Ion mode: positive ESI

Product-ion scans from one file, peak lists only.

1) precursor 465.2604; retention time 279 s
[67.0552, 17]
[125.0964, 17]
[136.0626, 60]
[137.1348, 17]
[155.0035, 20]
[155.0087, 80]
[311.2495, 100]
[342.0148, 40]
[344.0230, 60]
[447.2529, 20]

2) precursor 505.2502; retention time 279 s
[163.1443, 10]
[166.0308, 10]
[195.0006, 100]
[241.1931, 9]
[294.1022, 9]
[311.2565, 20]
[353.1519, 9]
[413.1832, 10]
[461.4391, 9]
[487.2518, 10]

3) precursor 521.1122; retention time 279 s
[59.0613, 29]
[136.0571, 100]
[136.0669, 67]
[367.4051, 29]
[431.1042, 33]
[460.3173, 29]
[485.2551, 33]
[504.2932, 29]

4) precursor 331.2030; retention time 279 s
[95.0847, 4]
[97.0093, 4]
[98.9839, 100]
[210.1900, 17]
[268.1743, 19]
[286.1773, 4]
[286.1916, 7]
[314.1789, 4]

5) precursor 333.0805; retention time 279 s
[80.9724, 18]
[91.0528, 16]
[98.9844, 100]
[197.0501, 16]
[275.0902, 16]

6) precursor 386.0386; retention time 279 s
[59.0605, 8]
[136.0593, 100]
[194.0794, 3]
[324.3242, 5]
[325.3254, 5]

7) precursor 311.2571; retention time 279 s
[55.0528, 33]
[59.0605, 67]
[67.0541, 33]
[79.0536, 33]
[83.0834, 33]
[92.0254, 33]
[97.0978, 33]
[98.9839, 29]
[107.0825, 33]
[119.0372, 100]
[132.9877, 29]
[136.0692, 67]
[143.0886, 29]

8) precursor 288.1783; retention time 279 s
[43.0211, 6]
[44.0493, 25]
[60.0476, 6]
[84.0450, 5]
[86.0605, 12]
[91.0550, 6]
[102.0892, 5]
[111.1143, 5]
[116.0730, 100]
[119.0922, 12]
[124.0192, 5]
[146.0873, 5]
[177.0880, 5]
[262.9101, 5]

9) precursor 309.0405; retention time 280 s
[59.0593, 100]
[116.0427, 8]
[182.1599, 8]
[277.0930, 8]

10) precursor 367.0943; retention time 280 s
[42.0359, 7]
[59.0593, 100]

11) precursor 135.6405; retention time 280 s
[65.0114, 4]
[67.0275, 8]
[92.0225, 24]
[94.0384, 8]
[109.0099, 6]
[109.0494, 4]
[119.0325, 100]

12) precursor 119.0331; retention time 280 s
[43.0156, 100]
[60.0433, 100]
[76.0102, 21]
[83.9332, 50]
[103.0566, 21]

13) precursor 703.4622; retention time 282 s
[184.0734, 100]
[460.3070, 10]
[503.2467, 11]
[549.4646, 11]
[562.4792, 22]
[562.5192, 22]
[701.1678, 10]
[703.4689, 55]

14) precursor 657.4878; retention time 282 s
[142.0266, 20]
[337.2682, 17]
[516.4317, 20]
[516.4731, 100]
[537.2197, 17]
[639.1265, 20]

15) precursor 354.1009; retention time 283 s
[59.0478, 49]
[70.0306, 43]
[74.0907, 43]
[84.0403, 49]
[97.0263, 100]
[127.0514, 43]
[141.0360, 43]
[143.0320, 100]
[158.0417, 49]

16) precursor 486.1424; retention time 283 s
[69.0720, 43]
[85.0275, 100]
[86.0172, 49]
[97.0268, 100]
[103.0378, 43]
[120.0658, 43]
[143.0292, 100]
[178.0743, 43]
[217.0674, 43]
[235.0000, 43]
[292.9837, 43]
[311.2654, 100]
[397.2404, 43]
[426.3526, 49]
[433.1658, 43]

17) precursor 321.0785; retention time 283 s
[59.0615, 43]
[83.0834, 49]
[124.1099, 43]
[139.0782, 49]
[149.0232, 100]
[164.0289, 49]
[164.0397, 100]
[304.1287, 43]

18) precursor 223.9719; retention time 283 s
[45.0322, 75]
[55.0517, 24]
[57.0681, 50]
[74.0215, 50]
[84.0412, 21]
[88.0379, 100]
[89.0477, 50]
[95.0655, 24]
[106.0471, 50]
[119.0295, 24]
[126.0205, 21]
[144.0314, 21]
[146.0332, 24]
[150.0181, 24]
[181.0827, 24]
[191.9999, 24]
[207.1084, 24]

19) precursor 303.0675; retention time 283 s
[57.0701, 43]
[69.0335, 49]
[81.0651, 43]
[97.0283, 49]
[98.0257, 43]
[113.0310, 100]
[150.0467, 43]
[198.0678, 43]
[223.0749, 43]
[268.1205, 43]
[285.0692, 49]

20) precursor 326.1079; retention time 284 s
[46.0641, 29]
[59.0496, 67]
[60.0454, 33]
[85.0239, 67]
[91.0349, 33]
[97.0259, 100]
[115.0402, 67]
[127.0335, 33]
[141.0888, 29]
[143.0316, 67]
[179.1082, 29]
[185.0379, 33]
[215.0562, 29]
[227.0490, 33]
[266.0381, 29]
[290.2881, 29]

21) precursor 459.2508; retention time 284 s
[87.0454, 29]
[105.0768, 29]
[132.0860, 29]
[183.0123, 29]
[197.0227, 100]
[232.1188, 29]
[406.3161, 29]

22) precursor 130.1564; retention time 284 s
[55.0153, 17]
[69.0454, 20]
[77.0311, 20]
[77.0361, 100]
[83.0564, 100]
[88.0721, 17]
[103.0523, 100]
[112.0522, 20]
[128.0456, 20]
[128.0519, 20]

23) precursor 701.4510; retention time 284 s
[184.0714, 100]
[560.4946, 8]

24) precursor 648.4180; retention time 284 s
[69.0685, 5]
[177.1640, 5]
[184.0728, 100]
[245.2263, 5]
[341.3055, 5]
[493.3723, 5]
[507.3662, 6]
[567.4419, 5]
[612.3640, 5]
[648.4100, 25]

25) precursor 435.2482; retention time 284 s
[95.0830, 49]
[129.0679, 43]
[192.1468, 43]
[197.0208, 100]
[389.1824, 43]
[398.3119, 49]

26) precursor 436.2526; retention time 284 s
[69.0663, 9]
[69.0698, 35]
[101.0586, 8]
[107.0882, 18]
[113.1014, 8]
[122.0230, 18]
[125.1024, 9]
[125.1354, 26]
[141.0020, 8]
[147.0603, 9]
[149.1309, 90]
[159.1132, 9]
[159.1185, 9]
[163.1514, 18]
[177.0973, 8]
[189.0836, 9]
[191.1085, 35]
[201.1678, 8]
[213.1346, 8]
[217.1259, 9]
[231.1311, 9]
[241.1909, 9]
[245.1456, 26]
[277.1304, 8]
[306.1253, 8]
[315.2311, 100]
[322.8930, 8]
[372.2158, 9]
[372.2402, 26]
[400.2667, 8]
[419.3304, 9]

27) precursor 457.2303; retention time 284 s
[59.0566, 24]
[81.0698, 21]
[85.0297, 100]
[97.1012, 21]
[138.0851, 21]
[197.0190, 24]
[246.0906, 21]
[285.2047, 24]
[285.2307, 50]
[377.2719, 21]
[398.3356, 50]

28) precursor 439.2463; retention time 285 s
[59.0604, 29]
[81.0628, 33]
[89.0623, 67]
[150.1401, 29]
[155.0018, 33]
[220.2129, 29]
[285.2056, 33]
[285.2435, 100]
[338.9687, 29]
[405.1517, 29]

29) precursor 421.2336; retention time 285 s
[86.1047, 100]
[141.0904, 100]
[179.0367, 100]
[403.2339, 100]

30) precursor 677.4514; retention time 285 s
[184.0715, 100]
[536.5469, 7]
[677.4442, 88]

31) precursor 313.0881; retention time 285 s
[89.0209, 29]
[91.0560, 100]
[106.8819, 29]
[136.0882, 29]
[145.0731, 33]
[150.0450, 100]
[150.0553, 100]
[166.0701, 29]
[182.0100, 29]
[237.0366, 29]
[297.1329, 29]

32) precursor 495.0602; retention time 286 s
[87.0522, 43]
[95.0805, 49]
[111.0551, 100]
[115.0776, 43]
[169.0465, 49]
[197.0156, 49]
[202.9245, 43]
[246.2254, 43]
[321.1565, 43]
[333.0595, 49]
[337.2762, 100]
[338.2790, 100]
[343.4118, 43]
[464.1737, 43]

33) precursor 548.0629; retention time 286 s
[546.4596, 100]

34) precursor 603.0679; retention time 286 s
[501.2737, 100]

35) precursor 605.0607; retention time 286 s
[95.0847, 87]
[227.1310, 87]
[564.4603, 100]
[588.1216, 87]

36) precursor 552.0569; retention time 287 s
[161.1277, 15]
[208.0457, 15]
[341.0292, 15]
[355.0762, 35]
[404.3745, 100]
[444.0482, 15]

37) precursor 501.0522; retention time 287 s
[97.0573, 88]
[141.1133, 88]
[181.0594, 88]
[247.2426, 88]
[297.0702, 88]
[311.2607, 100]
[385.1917, 88]
[409.1405, 100]
[424.3222, 88]

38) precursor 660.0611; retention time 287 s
[111.0548, 100]

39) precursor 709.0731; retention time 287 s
[336.0481, 100]
[338.0465, 80]
[389.0563, 70]
[391.0427, 65]
[442.0493, 25]
[444.0570, 27]
[550.5565, 5]

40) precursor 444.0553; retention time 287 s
[165.1193, 100]
[347.0734, 100]
